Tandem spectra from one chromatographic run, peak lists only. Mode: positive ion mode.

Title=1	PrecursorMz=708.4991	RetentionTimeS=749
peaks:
105.075 7
122.096 7
140.108 18
197.132 5
265.147 7
342.178 11
370.157 7
374.211 10
385.148 5
396.196 6
398.190 15
399.205 5
403.294 8
439.299 6
442.279 6
450.274 8
467.285 6
483.304 9
507.377 6
610.402 9
612.497 7
634.477 6
639.281 9
653.496 8
664.554 6
704.620 7
704.704 5
705.475 19
705.520 21
705.582 10
706.467 53
706.613 7
706.738 5
708.491 100
END

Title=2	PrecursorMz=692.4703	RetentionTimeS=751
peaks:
46.034 2
133.102 3
140.106 2
146.118 2
153.084 2
213.191 2
319.197 2
321.175 2
362.235 2
376.209 3
378.180 3
380.174 2
392.219 3
394.221 3
395.224 2
396.192 44
396.774 2
397.198 7
397.660 2
398.190 13
399.187 6
400.191 2
414.291 2
524.200 2
545.257 2
553.449 2
619.428 2
673.521 2
675.532 2
689.522 5
689.576 4
689.661 3
690.492 5
690.628 3
690.684 2
692.464 100
END

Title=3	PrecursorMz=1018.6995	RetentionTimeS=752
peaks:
185.114 12
275.127 15
294.177 12
303.126 25
305.139 10
321.139 17
322.223 13
331.118 18
349.128 69
350.125 12
356.210 12
367.133 27
406.189 15
477.309 15
535.284 15
537.284 14
569.412 15
573.451 13
645.396 8
649.506 12
739.366 11
741.370 9
845.533 22
846.551 15
954.701 17
955.682 12
956.710 9
957.659 23
959.672 9
1014.577 21
1014.713 99
1015.571 73
1015.721 100
1016.586 42
1016.726 51
1018.689 95
END

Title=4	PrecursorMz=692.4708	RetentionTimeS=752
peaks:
97.105 1
130.083 1
135.114 2
140.107 3
141.101 1
149.091 1
172.134 1
195.105 1
217.103 1
299.082 1
322.158 3
344.915 1
376.205 1
378.178 3
379.182 1
380.197 1
392.214 1
394.225 2
396.192 55
397.194 12
398.190 25
399.193 4
400.194 2
406.074 1
408.311 2
435.324 2
525.277 2
545.257 2
605.272 2
624.406 1
657.371 1
670.529 2
674.446 2
689.506 2
690.507 3
692.462 100
END

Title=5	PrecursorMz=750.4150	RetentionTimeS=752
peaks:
140.104 2
146.117 2
174.152 2
351.081 3
493.317 2
693.347 4
694.355 3
695.350 3
709.380 100
710.384 52
711.380 57
712.383 26
713.380 10
731.624 2
747.516 2
747.575 4
748.532 4
748.568 3
748.658 2
END

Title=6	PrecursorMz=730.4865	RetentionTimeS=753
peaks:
119.084 14
128.108 19
130.156 7
146.118 11
158.117 7
163.116 8
172.131 7
184.080 9
203.069 9
237.104 11
270.073 8
283.118 14
284.157 9
349.193 8
356.194 11
378.193 8
393.363 9
396.190 37
397.198 17
398.189 18
439.302 7
468.220 12
521.339 23
622.408 7
656.431 8
657.445 7
715.539 7
726.620 9
727.425 8
727.483 9
727.543 11
727.604 17
728.459 10
728.539 15
728.646 17
730.478 100
END

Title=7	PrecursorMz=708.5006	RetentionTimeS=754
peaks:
107.087 6
140.106 11
146.120 7
155.110 6
190.141 9
194.097 7
216.130 6
236.123 5
283.280 7
306.132 9
331.242 6
342.190 6
357.206 5
370.147 6
374.215 7
376.209 8
398.184 6
403.218 7
456.242 7
595.400 7
598.418 6
612.443 5
634.470 7
638.359 7
692.575 5
700.432 5
704.522 7
704.574 6
705.491 17
705.557 6
705.619 7
705.710 6
706.481 30
706.517 38
706.619 13
708.495 100
END

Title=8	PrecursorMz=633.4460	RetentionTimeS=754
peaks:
121.061 8
140.109 11
141.109 7
159.117 8
161.132 8
215.176 6
319.224 7
344.181 6
389.429 8
411.398 9
469.345 9
504.253 5
521.308 10
522.328 9
523.322 6
524.307 6
585.439 6
591.534 5
629.571 7
629.661 9
630.327 7
630.474 20
630.557 6
630.662 9
631.449 21
631.472 25
631.583 17
633.437 100
END

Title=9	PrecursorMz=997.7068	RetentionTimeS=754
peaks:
140.105 7
217.113 8
233.146 8
269.126 6
280.119 7
293.171 5
335.222 14
349.134 9
392.168 10
444.199 9
469.268 8
536.316 8
553.387 5
600.412 15
601.438 5
641.440 6
646.409 8
685.466 20
686.466 12
719.200 10
920.652 5
937.655 6
940.612 13
992.764 9
993.738 11
994.588 11
994.705 10
995.464 12
995.719 20
997.694 100
END

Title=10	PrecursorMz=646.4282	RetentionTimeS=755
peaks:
140.108 6
141.111 1
162.089 8
163.090 1
180.102 1
197.084 1
217.125 1
225.066 1
273.209 1
276.159 1
286.141 3
291.121 1
327.236 1
335.221 1
364.164 12
365.171 3
366.164 4
367.166 1
378.226 1
391.248 2
394.274 8
395.273 3
399.221 1
441.297 1
507.318 2
508.316 2
509.321 2
584.512 1
598.426 1
599.442 1
626.442 1
642.020 1
643.447 1
643.483 1
644.444 1
646.423 100
END

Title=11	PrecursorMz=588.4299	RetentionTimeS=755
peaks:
121.106 1
131.088 2
161.133 2
185.050 2
195.137 1
199.153 2
201.160 1
203.181 2
333.339 2
451.383 2
452.382 2
469.383 5
470.390 3
471.390 2
531.860 2
571.394 1
585.440 2
585.499 4
586.335 1
586.432 4
586.510 2
588.425 100
END

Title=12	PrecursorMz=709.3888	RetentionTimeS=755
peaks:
122.100 17
146.119 33
147.082 18
158.120 18
173.092 20
175.123 19
185.193 23
275.158 21
306.140 27
312.274 22
374.204 36
376.215 34
424.187 25
426.175 22
427.181 18
429.281 23
438.284 22
474.404 25
482.271 19
502.443 23
594.400 31
613.542 20
622.420 19
634.479 19
646.418 25
662.506 17
690.476 23
705.485 22
706.474 49
706.521 100
706.676 17
707.367 26
707.461 51
707.502 55
707.604 23
709.387 48
END

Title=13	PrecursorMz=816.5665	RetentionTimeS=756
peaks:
146.117 12
159.045 8
219.103 9
241.260 8
242.094 8
259.094 11
277.108 16
287.093 22
288.188 7
293.173 12
305.103 33
311.292 9
316.152 8
323.112 41
334.163 8
362.159 20
375.278 8
379.171 11
388.234 7
519.354 8
521.264 7
537.250 8
538.262 9
589.360 8
594.390 10
646.432 19
647.422 11
699.477 8
701.489 10
738.516 11
756.537 22
759.511 17
813.558 11
813.625 8
814.555 14
816.560 100
END

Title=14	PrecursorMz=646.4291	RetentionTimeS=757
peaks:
140.107 2
141.112 1
162.089 3
286.142 1
344.179 1
364.166 6
365.170 2
366.163 2
378.228 1
507.320 1
508.323 1
509.318 1
626.433 1
627.440 1
646.423 100
END

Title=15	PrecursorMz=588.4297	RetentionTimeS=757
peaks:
121.102 2
133.106 2
135.120 2
140.113 2
175.152 2
191.183 2
282.293 2
351.242 2
425.361 2
445.284 2
469.383 5
470.394 2
568.448 2
585.407 2
585.507 4
586.434 2
586.472 2
586.630 1
586.872 3
588.426 100
END

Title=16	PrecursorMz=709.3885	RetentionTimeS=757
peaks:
108.089 17
115.090 15
122.096 17
146.119 28
161.106 25
207.103 20
222.102 13
223.120 20
242.178 12
306.142 24
316.110 17
340.267 15
397.259 15
424.182 22
425.184 10
426.183 26
451.286 12
482.264 18
483.278 23
507.323 17
508.326 15
530.339 16
594.377 11
646.424 12
648.407 10
694.529 15
705.502 11
705.570 17
705.715 15
706.445 81
706.524 48
706.727 17
707.391 21
707.450 100
707.595 20
709.390 25
END

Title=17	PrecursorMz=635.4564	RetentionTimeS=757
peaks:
139.073 7
140.104 12
177.085 7
342.262 10
379.290 8
388.294 6
409.181 8
411.211 6
465.247 6
503.320 6
521.311 8
523.322 22
524.331 9
598.585 8
631.486 9
632.442 14
632.518 11
632.594 10
633.435 48
633.535 14
633.602 9
635.448 100
END

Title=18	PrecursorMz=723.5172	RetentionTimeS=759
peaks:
100.072 5
122.095 5
136.115 6
140.106 100
141.115 6
146.120 13
191.102 7
265.143 7
279.085 7
306.212 5
312.306 6
340.139 4
340.212 4
341.214 5
342.178 11
343.137 9
344.174 10
345.170 6
353.162 8
360.187 4
616.365 5
623.492 5
624.439 37
625.431 21
626.435 17
627.440 11
666.526 7
667.536 9
681.654 5
719.553 8
719.597 6
720.488 8
721.417 10
721.478 21
721.620 9
END

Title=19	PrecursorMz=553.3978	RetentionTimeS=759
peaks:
263.196 6
312.172 4
313.180 100
314.182 18
315.177 6
550.628 7
551.631 4
END

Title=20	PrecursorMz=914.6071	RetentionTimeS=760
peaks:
122.096 28
197.080 27
245.082 29
259.097 33
270.103 33
293.168 56
305.095 41
307.121 31
311.106 42
315.180 27
326.172 40
331.188 39
333.099 72
344.146 32
351.109 100
352.113 61
354.167 54
354.266 34
356.183 47
360.163 39
372.176 49
378.190 29
391.273 30
400.176 30
418.187 46
534.282 33
635.306 47
854.568 28
855.584 38
856.596 38
857.611 45
858.591 63
911.584 67
911.666 65
912.677 79
912.771 38
END

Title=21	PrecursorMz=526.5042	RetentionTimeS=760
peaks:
97.095 7
105.000 100
105.068 6
111.116 6
113.134 13
123.010 18
133.097 11
159.010 12
167.182 6
169.201 6
177.021 13
189.159 9
241.215 20
256.269 9
273.186 52
291.196 71
345.207 93
363.222 23
444.418 25
445.411 11
470.028 9
484.349 5
513.400 6
523.226 6
526.500 37
END

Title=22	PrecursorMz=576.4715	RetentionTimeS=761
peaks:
105.000 30
136.119 5
146.110 5
167.175 7
195.097 5
273.186 22
291.196 7
296.293 3
345.211 12
393.011 7
513.398 7
531.407 100
532.407 48
533.407 15
534.410 5
573.392 5
573.453 16
574.421 4
574.471 6
END

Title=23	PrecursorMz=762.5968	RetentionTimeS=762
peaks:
115.040 7
135.084 7
146.118 10
208.140 11
217.171 7
229.101 10
231.085 8
233.068 8
233.096 8
237.132 10
306.142 15
308.144 9
316.194 8
318.194 9
320.181 9
334.127 10
362.201 11
375.263 7
384.254 7
408.202 8
418.263 19
426.203 12
436.260 12
494.346 8
500.397 13
536.324 9
538.338 17
539.350 23
540.358 9
604.452 8
650.464 20
651.469 16
758.608 9
759.581 20
760.570 7
762.589 100
END

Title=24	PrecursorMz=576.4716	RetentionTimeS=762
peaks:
100.117 8
105.001 17
106.004 9
111.078 7
145.103 6
146.117 10
151.145 6
160.113 6
169.194 5
177.021 8
195.089 6
273.185 12
274.182 8
291.200 9
292.209 7
345.215 9
346.216 6
531.408 100
532.406 27
533.418 13
534.415 9
573.453 10
573.511 10
574.407 8
574.458 9
574.500 17
END

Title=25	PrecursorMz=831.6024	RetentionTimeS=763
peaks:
122.099 7
135.103 4
146.119 6
175.049 5
219.101 5
224.170 5
263.097 5
265.071 12
289.161 6
295.112 4
296.122 5
305.175 4
311.191 4
334.167 9
335.171 5
336.214 5
374.157 5
375.172 4
381.166 4
397.302 5
403.322 7
432.228 4
547.320 4
551.273 4
607.344 8
658.433 6
719.472 24
720.474 5
721.470 5
768.535 5
769.544 5
770.560 6
828.564 34
829.276 5
829.567 25
831.598 100
END

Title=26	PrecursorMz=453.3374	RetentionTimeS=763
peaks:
109.098 5
187.037 49
188.044 6
407.318 6
418.413 6
435.226 4
450.286 4
451.215 7
451.316 4
453.335 100
END

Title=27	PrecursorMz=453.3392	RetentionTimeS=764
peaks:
97.104 4
187.037 55
188.040 10
189.091 3
205.044 3
216.200 3
377.174 3
405.187 3
451.177 3
451.214 3
453.334 100
END

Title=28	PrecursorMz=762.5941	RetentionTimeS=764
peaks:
128.109 6
236.150 10
243.174 6
257.141 6
260.137 11
262.153 5
306.133 24
316.191 8
343.263 6
352.150 6
362.194 11
380.209 8
408.215 7
418.258 9
426.215 6
474.339 8
482.390 8
484.413 6
493.333 6
495.372 6
500.400 17
502.406 7
503.416 6
538.343 18
539.336 6
604.456 10
648.455 9
650.461 17
651.400 6
651.462 7
759.532 8
759.585 20
760.550 12
760.597 19
760.663 6
762.587 100
END

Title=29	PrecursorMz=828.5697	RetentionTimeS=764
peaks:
120.091 8
122.102 13
146.120 15
249.145 11
260.169 14
261.080 9
265.073 13
285.168 11
288.156 8
289.160 8
302.166 8
306.167 13
312.167 8
316.160 9
328.155 8
334.167 30
346.169 9
360.120 9
374.164 15
400.261 13
539.354 8
575.337 13
656.409 12
657.405 10
658.443 9
717.455 9
718.459 18
719.473 28
720.469 12
768.540 25
769.546 12
770.565 12
824.697 9
826.553 8
826.674 10
828.559 100
END

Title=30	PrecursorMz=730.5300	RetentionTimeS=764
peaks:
140.106 41
146.118 29
155.107 29
158.118 27
159.080 25
187.077 40
190.147 28
193.089 47
207.102 19
215.069 21
233.080 65
234.086 29
251.094 28
252.103 20
261.077 69
269.095 21
279.088 92
280.089 24
289.143 24
296.221 19
297.101 68
374.209 74
417.306 23
505.277 22
561.340 43
618.401 21
621.358 24
668.501 40
670.502 21
673.468 74
674.468 33
708.479 21
727.511 48
728.009 50
728.511 75
730.522 100
END

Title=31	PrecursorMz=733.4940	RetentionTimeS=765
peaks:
146.118 8
158.117 7
187.077 11
205.085 5
215.068 11
217.083 7
233.080 25
235.098 7
237.078 8
239.092 12
251.094 18
261.076 18
269.098 6
279.086 79
280.088 13
294.135 8
296.221 9
297.097 16
305.168 6
358.197 6
376.207 5
449.212 6
450.219 6
477.318 7
561.340 15
562.343 8
621.355 9
623.375 6
673.466 22
674.469 8
729.530 5
730.522 19
730.716 7
731.528 12
731.718 5
733.486 100
END

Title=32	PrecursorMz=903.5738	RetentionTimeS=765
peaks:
175.112 4
476.224 5
493.268 5
503.244 23
504.246 11
520.241 6
521.254 9
522.256 9
533.247 5
535.238 4
536.259 5
537.250 26
538.256 48
539.258 18
565.242 31
566.250 20
567.249 5
574.225 5
581.276 16
583.275 5
592.263 7
606.256 8
607.252 19
608.258 14
625.267 46
626.266 19
799.559 4
885.548 11
886.566 6
899.653 6
899.701 5
900.653 6
901.540 7
901.608 5
901.655 8
903.564 100
END

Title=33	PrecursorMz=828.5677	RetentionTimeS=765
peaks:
118.120 6
146.119 13
147.120 6
175.114 7
219.064 6
235.095 11
277.106 6
282.154 6
288.160 7
295.117 11
302.177 7
316.153 6
332.149 7
334.166 17
335.157 7
356.144 6
374.160 18
392.166 10
437.209 6
547.335 5
557.483 7
567.358 6
568.342 5
607.344 6
656.410 13
658.430 5
716.434 7
718.450 8
719.469 21
720.464 9
768.539 14
770.555 10
771.555 6
825.586 8
826.696 5
828.559 100
END

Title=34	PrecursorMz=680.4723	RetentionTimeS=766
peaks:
105.071 4
140.109 5
146.117 12
147.120 3
148.123 4
152.075 4
185.135 3
304.225 5
324.189 4
357.194 3
378.178 5
392.286 4
396.191 23
397.193 11
398.187 9
399.201 4
399.258 4
426.267 4
583.467 3
637.519 3
659.647 5
664.448 3
676.499 3
676.551 5
676.668 4
677.283 5
677.464 10
677.542 7
677.721 3
677.946 5
678.477 16
678.551 6
678.690 4
680.463 100
END

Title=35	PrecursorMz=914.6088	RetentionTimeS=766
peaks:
261.113 22
269.088 18
272.146 17
287.093 23
293.170 34
296.149 16
305.101 61
311.107 16
314.174 24
323.111 21
332.182 21
333.094 32
351.106 100
354.176 36
361.186 20
372.175 15
378.187 17
379.193 23
389.162 20
391.279 17
407.169 27
418.183 18
473.286 16
477.314 23
483.233 18
590.142 17
639.293 22
796.550 18
855.579 18
856.611 18
857.598 36
858.608 19
859.624 18
911.659 57
912.669 49
914.596 95
END

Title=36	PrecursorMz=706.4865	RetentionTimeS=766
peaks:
122.093 4
177.165 4
227.201 3
276.118 4
292.122 3
364.169 5
378.178 4
396.194 29
397.195 8
398.188 13
403.296 3
410.205 3
439.282 3
584.426 4
610.716 2
634.467 3
645.520 3
658.451 3
666.585 3
667.526 4
686.602 3
687.508 4
688.472 3
702.640 3
703.467 8
703.559 6
704.458 5
704.538 5
704.632 3
704.694 6
704.764 2
706.477 100
END

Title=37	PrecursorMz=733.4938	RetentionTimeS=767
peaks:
122.093 11
143.085 6
193.084 7
205.086 11
205.204 6
223.096 6
233.081 8
237.075 9
239.093 24
261.076 9
271.135 7
279.085 56
280.089 11
281.092 10
289.148 8
294.133 8
296.222 6
297.097 9
353.156 10
361.240 11
376.207 8
391.275 11
449.216 7
474.395 9
477.318 9
478.310 8
509.228 8
562.344 8
617.397 6
673.466 17
674.472 9
729.503 7
730.519 32
730.603 11
731.528 23
733.488 100
END

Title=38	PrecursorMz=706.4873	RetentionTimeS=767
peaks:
135.102 3
146.117 2
244.139 3
294.134 3
336.150 2
378.181 3
392.277 2
396.194 31
397.198 7
398.187 13
399.192 3
436.277 3
453.307 2
453.341 2
500.385 3
510.490 2
659.516 2
665.558 2
684.576 3
702.474 2
703.496 8
703.574 3
703.652 2
704.426 2
704.487 5
704.541 4
704.619 2
704.702 3
706.478 100
END

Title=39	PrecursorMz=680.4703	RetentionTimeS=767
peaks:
121.067 6
121.105 5
122.096 9
123.114 5
140.106 14
146.120 8
149.097 8
155.100 5
172.145 6
251.208 6
288.161 6
299.064 8
341.019 5
342.184 6
356.195 13
359.048 6
374.207 18
392.218 6
396.193 55
397.194 22
398.188 16
399.191 4
400.186 5
401.191 4
402.185 6
429.091 9
454.352 7
606.416 6
637.528 5
677.459 8
677.515 8
677.627 4
678.483 18
678.577 5
678.691 9
680.466 100
END

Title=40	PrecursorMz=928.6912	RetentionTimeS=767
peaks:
108.082 13
135.121 8
217.106 14
231.101 8
286.135 8
311.108 8
323.115 21
324.112 8
362.156 10
410.225 8
489.219 8
499.238 9
557.211 10
590.268 8
608.272 7
609.280 8
628.232 15
639.290 8
646.235 12
647.225 9
651.278 9
652.310 8
812.632 9
816.569 13
869.616 11
871.617 12
873.643 10
924.647 8
924.728 8
925.522 13
925.617 19
926.406 8
926.536 9
926.580 12
926.668 62
928.684 100
END

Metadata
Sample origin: Cyanobacteria
Instrument: maXis
Study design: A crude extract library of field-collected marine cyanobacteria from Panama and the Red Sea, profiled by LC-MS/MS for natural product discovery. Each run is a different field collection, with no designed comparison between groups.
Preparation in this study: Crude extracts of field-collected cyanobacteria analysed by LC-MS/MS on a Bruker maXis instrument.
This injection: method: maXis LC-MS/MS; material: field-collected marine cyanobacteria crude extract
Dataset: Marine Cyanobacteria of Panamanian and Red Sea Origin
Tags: cyanobacteria
MassIVE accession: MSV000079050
